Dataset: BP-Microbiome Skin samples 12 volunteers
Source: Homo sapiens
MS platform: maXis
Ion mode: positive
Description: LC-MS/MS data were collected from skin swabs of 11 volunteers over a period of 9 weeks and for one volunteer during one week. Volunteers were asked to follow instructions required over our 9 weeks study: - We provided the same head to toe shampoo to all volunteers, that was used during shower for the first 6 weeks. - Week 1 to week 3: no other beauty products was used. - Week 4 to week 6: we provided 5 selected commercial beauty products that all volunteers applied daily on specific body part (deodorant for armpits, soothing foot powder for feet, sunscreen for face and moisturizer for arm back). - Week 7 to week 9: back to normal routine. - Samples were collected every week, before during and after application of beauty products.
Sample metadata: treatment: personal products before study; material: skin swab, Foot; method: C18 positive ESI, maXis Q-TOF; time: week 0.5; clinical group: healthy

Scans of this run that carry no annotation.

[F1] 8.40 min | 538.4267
above 50% of base peak: 538.422
20-50%: 89.057, 117.959, 136.075, 161.084, 198.868, 205.109, 227.122, 249.164, 267.096, 272.293, 277.113, 293.968, 330.297, 394.789, 401.074, 449.365, 491.815, 498.175, 521.479, 522.439, 536.545

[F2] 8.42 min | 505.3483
above 50% of base peak: 505.349
20-50%: 184.887, 270.231
5-20%: 95.082, 173.114, 208.890, 211.206, 252.126, 267.151, 272.963, 310.841, 318.883, 321.872, 446.715, 462.764, 463.363, 465.372, 466.200, 470.386, 474.582, 477.944, 502.717

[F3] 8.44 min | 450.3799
above 50% of base peak: 85.099, 90.975, 107.066, 112.075, 151.094, 213.980, 238.957, 239.153, 286.709, 294.797, 361.108, 405.368, 434.348, 450.376
20-50%: 168.048, 177.110, 195.131, 256.832, 269.868, 377.763, 380.701, 406.359

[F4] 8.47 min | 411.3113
above 50% of base peak: 92.057, 107.967, 218.916, 257.192, 270.311, 311.797, 339.229, 376.338, 383.463, 394.409, 394.448, 395.381, 395.414
20-50%: 216.930, 257.214
5-20%: 294.032

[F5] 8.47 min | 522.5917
above 50% of base peak: 522.589
20-50%: 290.335, 356.780, 520.421
5-20%: 177.125, 185.877, 188.103, 249.173, 255.044, 270.308, 272.187, 285.236, 311.292, 376.773, 381.328, 382.343, 404.717, 479.391, 480.419, 484.348, 520.375, 520.564

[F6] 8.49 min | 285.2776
above 50% of base peak: 82.943, 83.019, 89.059, 93.055, 97.099, 103.072, 117.091, 139.103, 207.152, 240.227, 279.913
20-50%: 145.029, 233.901, 263.895
5-20%: 251.154

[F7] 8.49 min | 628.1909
above 50% of base peak: 371.098
20-50%: 165.087, 167.057, 191.123, 204.190, 223.062, 225.034, 239.239, 255.257, 277.206, 281.051, 285.016, 297.085, 298.975, 299.133, 313.206, 355.073, 359.021, 361.047, 372.084, 445.118, 626.467

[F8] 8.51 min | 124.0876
above 50% of base peak: 124.086
20-50%: 123.095
5-20%: 123.966, 124.002, 124.033

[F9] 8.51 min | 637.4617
above 50% of base peak: 97.103, 109.063, 121.101, 131.069, 177.115, 221.137, 225.069, 415.278, 465.286, 628.964, 634.614, 637.465
20-50%: 133.088, 146.932, 254.144, 297.181, 433.292, 441.348, 478.361, 629.445, 635.050, 635.947

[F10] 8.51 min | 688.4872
above 50% of base peak: 141.061, 163.167, 175.128, 227.128, 241.162, 248.954, 335.218, 363.215, 371.219, 398.223, 400.752, 415.231, 416.228, 435.318, 483.387, 492.080, 507.353, 510.403, 620.441, 654.473, 685.427, 686.519

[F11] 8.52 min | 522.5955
above 50% of base peak: 193.123, 388.847, 522.598
20-50%: 153.023, 158.956, 184.889, 185.910, 190.925, 268.944, 272.201, 284.891, 295.330, 298.337, 303.053, 338.790, 381.333, 382.328, 383.005, 390.908, 460.389, 468.486, 479.402

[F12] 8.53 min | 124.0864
above 50% of base peak: 124.086
20-50%: 123.092, 124.037
5-20%: 123.958

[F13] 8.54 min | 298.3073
above 50% of base peak: 90.977, 298.309
20-50%: 165.075, 184.885, 250.881, 252.874, 253.166, 254.864, 278.873, 279.910, 280.919
below 5%: 160.900

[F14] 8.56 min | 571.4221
above 50% of base peak: 177.113, 184.136, 197.125, 265.163, 276.151, 537.498, 562.917
20-50%: 133.084, 169.197, 203.135, 230.152, 283.166, 294.210, 295.678, 303.042, 336.245, 429.285, 436.771, 485.514, 537.016, 552.507, 569.431

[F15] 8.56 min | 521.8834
above 50% of base peak: 76.072, 82.946, 101.098, 105.068, 115.113, 120.985, 204.986, 209.117, 251.760, 254.255, 268.306, 270.325, 284.824, 287.083, 290.241, 301.207, 364.960, 378.842, 381.344, 497.865, 512.664, 520.359

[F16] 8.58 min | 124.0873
above 50% of base peak: 124.086
below 5%: 107.060

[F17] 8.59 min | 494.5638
above 50% of base peak: 494.563
20-50%: 89.059, 91.078, 108.077, 237.169, 244.844
5-20%: 137.088, 143.116, 181.095, 192.100, 218.088, 268.283, 270.321, 284.274, 310.035, 372.381, 374.447, 401.899, 452.409, 456.155, 462.751, 476.385

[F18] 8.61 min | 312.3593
above 50% of base peak: 312.363
20-50%: 168.915, 184.895, 185.886, 242.838, 244.906
5-20%: 293.294

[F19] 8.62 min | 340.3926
above 50% of base peak: 340.393
5-20%: 107.101, 114.894, 139.024, 190.903, 200.123, 213.138, 267.190, 270.149, 338.281, 338.370, 338.853
below 5%: 284.010, 320.949, 338.111, 338.343, 338.407, 338.890

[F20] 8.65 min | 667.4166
above 50% of base peak: 599.421
20-50%: 87.970, 90.979, 117.090, 137.055, 158.960, 163.917, 190.906, 247.010, 250.890, 265.182, 269.196, 283.146, 339.270, 366.805, 375.275, 393.215, 405.802, 452.883, 493.170, 599.502, 604.810

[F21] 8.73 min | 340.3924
above 50% of base peak: 340.393
5-20%: 85.104, 90.981, 132.990, 162.911, 184.884, 203.047, 226.940, 227.899, 228.893, 265.723, 285.291, 338.290

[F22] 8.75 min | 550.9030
above 50% of base peak: 173.150, 548.468
20-50%: 117.089, 128.949, 175.131, 177.152, 190.906, 193.140, 212.181, 231.200, 243.164, 244.182, 299.241, 300.808, 358.744, 386.745, 402.757, 405.330, 506.674, 531.364, 532.469, 539.903

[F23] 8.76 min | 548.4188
above 50% of base peak: 115.110, 173.149, 184.881, 191.159, 193.079, 214.149, 233.181, 243.176, 251.174, 287.033, 289.233, 339.314, 348.282, 411.295, 431.263, 458.655, 465.235, 481.323, 518.474, 528.586, 539.889, 542.386

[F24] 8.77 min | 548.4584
above 50% of base peak: 548.466
20-50%: 111.930, 269.727
5-20%: 90.977, 107.005, 115.110, 116.111, 117.089, 173.161, 175.131, 187.782, 233.166, 251.180, 299.241, 348.735, 349.262, 411.186, 415.697, 429.423, 535.487, 541.433, 546.361

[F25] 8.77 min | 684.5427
above 50% of base peak: 155.108, 326.313, 355.280
20-50%: 99.082, 111.077, 113.095, 190.895, 217.191, 239.218, 261.219, 267.159, 333.248, 351.250, 357.299, 369.268, 381.190, 383.196, 519.405, 520.413, 521.421, 549.467, 567.708

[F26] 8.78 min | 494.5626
above 50% of base peak: 494.566
5-20%: 133.093, 140.093, 240.271, 295.183, 296.325, 297.099, 298.344, 321.854, 327.114, 358.759, 379.748, 380.826, 381.986, 404.734, 428.723, 429.807, 446.681, 449.378, 479.405, 480.390, 492.552

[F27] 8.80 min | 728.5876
above 50% of base peak: 227.210, 258.908, 284.835, 525.346, 728.578
20-50%: 97.101, 104.088, 111.113, 184.212, 229.176, 251.187, 284.808, 285.812, 291.204, 305.230, 347.233, 447.909, 453.235, 453.417, 503.738, 520.967, 592.490

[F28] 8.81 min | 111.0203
above 50% of base peak: 109.023
20-50%: 101.074

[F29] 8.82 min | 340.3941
above 50% of base peak: 340.396
5-20%: 80.944, 163.081, 215.075, 233.191, 255.913, 258.173, 290.022, 300.815, 301.063, 311.904, 337.066
below 5%: 326.124

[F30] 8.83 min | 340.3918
above 50% of base peak: 340.396
5-20%: 80.948, 96.919, 114.087, 115.043, 172.012, 176.996, 244.847, 247.104, 269.711, 284.300, 285.230, 291.343, 294.975, 296.291, 307.297, 311.953, 314.891, 338.114, 338.890
below 5%: 309.286

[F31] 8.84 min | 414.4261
above 50% of base peak: 366.409, 396.425, 414.429
20-50%: 80.949, 82.945, 175.144, 189.013, 200.162, 211.897, 248.882, 276.799, 302.140, 329.326, 352.790, 357.100, 369.402, 374.817, 379.417, 394.391, 397.432
5-20%: 245.068, 298.025

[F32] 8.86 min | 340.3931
above 50% of base peak: 340.393
5-20%: 125.036, 158.959, 208.910, 242.838, 252.872, 271.972, 272.808, 295.825, 297.160, 317.897, 321.262, 338.092, 338.198, 338.337
below 5%: 275.267, 338.399

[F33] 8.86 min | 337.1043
above 50% of base peak: 337.101
20-50%: 118.971, 140.067, 143.949, 182.980, 190.904, 205.117, 210.906, 281.219, 315.837, 321.323, 335.149
5-20%: 318.219

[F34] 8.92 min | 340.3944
above 50% of base peak: 340.390
5-20%: 80.947, 105.038, 130.117, 178.140, 184.886, 191.904, 200.165, 226.954, 227.902, 232.035, 264.972, 296.290, 298.299, 318.758, 323.335, 324.273, 338.095
below 5%: 280.236

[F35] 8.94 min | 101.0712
above 50% of base peak: 101.071
20-50%: 100.509

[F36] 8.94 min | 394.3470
above 50% of base peak: 394.346
20-50%: 99.125, 150.026, 158.967, 168.038, 180.096, 184.890, 205.086, 226.955, 227.953, 321.323, 322.249, 346.777, 354.895, 372.216
5-20%: 80.945, 225.929, 315.788, 323.264, 345.927, 370.894, 371.779

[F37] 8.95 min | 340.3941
above 50% of base peak: 340.395
5-20%: 99.929, 145.047, 174.028, 175.102, 190.898, 191.178, 208.905, 316.966

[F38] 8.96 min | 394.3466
above 50% of base peak: 394.346
20-50%: 135.952, 149.024, 151.101, 158.967, 184.883, 195.121, 226.949, 235.040, 251.162, 284.318, 321.705, 322.250, 329.128, 346.897, 347.315, 347.804, 350.806, 354.394, 356.800, 375.310, 378.332

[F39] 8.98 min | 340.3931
above 50% of base peak: 340.398
20-50%: 80.969
5-20%: 142.876, 190.900, 192.902, 269.120, 294.954, 315.840, 317.918, 324.348
below 5%: 321.158

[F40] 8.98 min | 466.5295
above 50% of base peak: 466.536
20-50%: 242.277
5-20%: 95.051, 127.149, 162.906, 226.954, 227.227, 255.153, 267.258, 270.322, 295.904, 296.102, 304.803, 309.852, 323.289, 396.782, 400.855, 421.337, 422.346, 433.300, 445.811, 463.747

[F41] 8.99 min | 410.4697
above 50% of base peak: 410.469
5-20%: 115.109, 185.882, 186.219, 187.216, 196.132, 208.912, 214.253, 228.262, 239.159, 240.884, 243.287, 245.105, 270.312, 274.143, 299.361, 351.099, 365.830, 368.397, 369.883, 373.663, 387.139

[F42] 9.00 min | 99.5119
above 50% of base peak: 74.935, 89.002, 97.012

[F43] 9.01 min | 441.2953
above 50% of base peak: 221.143, 441.291
20-50%: 107.966, 158.965, 229.118, 260.759, 284.810, 289.039, 313.787, 324.781, 347.773, 358.746, 372.825
5-20%: 295.685, 382.308
below 5%: 75.058

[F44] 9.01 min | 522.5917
above 50% of base peak: 522.594
20-50%: 90.979, 188.911, 190.897, 216.927, 289.171, 312.289, 493.747
5-20%: 135.007, 168.925, 169.197, 186.178, 208.916, 209.913, 240.273, 270.308, 280.259, 298.350, 347.910, 352.797, 435.159, 507.424

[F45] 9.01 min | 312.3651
above 50% of base peak: 184.883, 312.362
20-50%: 80.947, 90.972, 125.098, 209.128, 242.849
5-20%: 255.124, 269.250

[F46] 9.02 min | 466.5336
above 50% of base peak: 466.539
5-20%: 82.991, 133.107, 137.057, 149.060, 164.924, 169.197, 184.881, 218.908, 242.086, 242.282, 250.872, 256.310, 265.215, 280.859, 283.283, 319.224, 350.828, 354.805, 421.356, 423.385, 441.825

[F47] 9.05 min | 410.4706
above 50% of base peak: 410.470
5-20%: 89.057, 90.976, 101.062, 107.967, 133.081, 184.892, 186.217, 187.230, 208.893, 242.306, 250.900, 270.317, 298.358, 364.304, 394.402
below 5%: 186.773, 289.696

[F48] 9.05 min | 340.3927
above 50% of base peak: 340.394
20-50%: 80.951, 125.100
5-20%: 190.901, 214.123, 216.930, 295.227, 322.104, 328.893

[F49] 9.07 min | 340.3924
above 50% of base peak: 340.392
5-20%: 80.949, 158.969, 170.960, 184.887, 190.903, 192.905, 320.892, 324.398, 334.087

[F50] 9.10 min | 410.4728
above 50% of base peak: 410.471
5-20%: 184.122, 186.218, 216.930, 240.265, 267.278, 268.293, 270.317, 272.854, 352.196, 369.777, 386.808, 390.118, 392.340, 394.410, 396.367, 398.193, 407.017

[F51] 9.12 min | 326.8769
above 50% of base peak: 158.960
20-50%: 90.979, 96.925, 185.975, 187.056, 233.904, 308.909
5-20%: 109.939, 115.071, 128.965, 190.901, 237.910, 302.832

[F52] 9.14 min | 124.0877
above 50% of base peak: 124.087
20-50%: 103.008

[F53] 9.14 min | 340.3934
above 50% of base peak: 340.393
20-50%: 80.947, 162.914, 321.911
5-20%: 190.906, 208.890, 213.144, 224.905, 271.084, 298.921, 299.128
below 5%: 209.249

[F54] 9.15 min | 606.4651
above 50% of base peak: 173.155
20-50%: 115.073, 115.111, 117.088, 159.142, 176.138, 185.138, 193.146, 227.200, 241.196, 243.173, 244.173, 251.250, 270.211, 270.234, 272.190, 273.114, 298.737, 299.238, 406.344, 591.591, 597.971

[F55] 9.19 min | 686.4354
above 50% of base peak: 686.426
20-50%: 95.088, 272.178, 329.242, 351.073, 366.758, 425.932, 538.765, 617.431, 666.437, 684.722
5-20%: 133.081, 155.177, 203.157, 281.905, 283.175, 374.789, 442.798, 483.351, 503.785, 637.641, 644.966

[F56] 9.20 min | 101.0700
above 50% of base peak: 101.070
5-20%: 80.897

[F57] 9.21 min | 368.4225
above 50% of base peak: 368.423
20-50%: 184.887
5-20%: 102.062, 158.958, 161.134, 163.022, 163.149, 191.174, 198.861, 202.902, 202.987, 209.896, 241.198, 252.876, 254.200, 302.827, 320.862, 321.721, 322.791, 324.046, 325.332, 345.097

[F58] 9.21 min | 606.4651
above 50% of base peak: 115.112, 133.104, 173.153, 175.138, 215.156, 598.969
20-50%: 101.098, 161.119, 162.903, 173.084, 177.114, 214.149, 227.202, 249.201, 250.206, 255.266, 273.208, 284.818, 299.246, 502.794, 514.776, 566.361

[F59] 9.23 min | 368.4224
above 50% of base peak: 368.424
5-20%: 118.967, 133.102, 135.109, 158.969, 184.888, 190.903, 200.967, 207.129, 226.948, 252.890, 254.876, 285.810, 291.970, 299.333, 334.333, 341.128, 344.190, 350.164, 351.244, 365.153, 366.391

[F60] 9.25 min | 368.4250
above 50% of base peak: 368.424
5-20%: 80.952, 184.893, 273.932
below 5%: 101.022, 111.113, 216.927, 218.828, 233.907, 242.847, 252.873, 254.864, 257.122, 279.847, 307.223, 324.319, 326.069, 326.367, 329.203, 333.171, 342.816, 353.364
